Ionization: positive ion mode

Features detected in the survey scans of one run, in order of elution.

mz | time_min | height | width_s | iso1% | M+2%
124.964 | 17.94 | 1.8e1 | 6 | - | -
151.948 | 17.94 | 1.1e1 | 5 | - | -
289.901 | 17.94 | 9.2e0 | 5 | - | -
204.973 | 17.94 | 9.1e0 | 3 | - | -
262.863 | 17.95 | 3.3e1 | 4 | - | -
127.460 | 17.95 | 1.9e1 | 5 | - | -
146.976 | 17.96 | 2.0e1 | 9 | - | -
185.923 | 17.96 | 1.1e1 | 3 | - | -
499.722 | 17.96 | 6.1e0 | 5 | - | -
201.008 | 17.97 | 3.3e1 | 6 | - | -
144.980 | 17.97 | 3.2e1 | 4 | - | -
137.988 | 17.97 | 1.5e1 | 5 | - | -
125.472 | 17.97 | 1.4e1 | 4 | - | -
117.938 | 17.98 | 2.4e1 | 13 | - | -
136.463 | 17.98 | 1.3e1 | 6 | - | -
217.860 | 17.98 | 1.3e1 | 5 | - | -
478.740 | 17.98 | 1.3e1 | 5 | - | -
412.787 | 17.98 | 1.2e1 | 4 | - | -
122.966 | 17.98 | 1.2e1 | 7 | - | -
512.831 | 17.99 | 3.7e1 | 7 | - | -
480.720 | 18.00 | 2.9e1 | 12 | - | -
144.987 | 18.00 | 2.0e1 | 3 | - | -
125.966 | 18.00 | 1.1e1 | 3 | - | -
117.972 | 18.00 | 9.6e0 | 4 | - | -
263.864 | 18.01 | 3.0e1 | 4 | - | -
613.634 | 18.01 | 9.5e0 | 4 | - | -
244.377 | 18.01 | 7.1e0 | 4 | - | -
131.973 | 18.02 | 2.1e1 | 4 | - | -
140.998 | 18.02 | 1.6e1 | 4 | - | -
288.892 | 18.03 | 1.8e1 | 7 | - | -
100.015 | 18.03 | 9.1e0 | 5 | - | -
286.896 | 18.03 | 8.1e0 | 4 | - | -
105.965 | 18.03 | 6.2e0 | 11 | - | -
581.652 | 18.03 | 6.1e0 | 4 | - | -
143.966 | 18.04 | 3.7e1 | 8 | - | -
334.791 | 18.04 | 1.4e1 | 5 | - | -
153.958 | 18.04 | 1.3e1 | 4 | - | -
151.949 | 18.04 | 9.3e0 | 4 | - | -
103.962 | 18.04 | 7.1e0 | 4 | - | -
238.375 | 18.05 | 1.8e1 | 8 | - | -
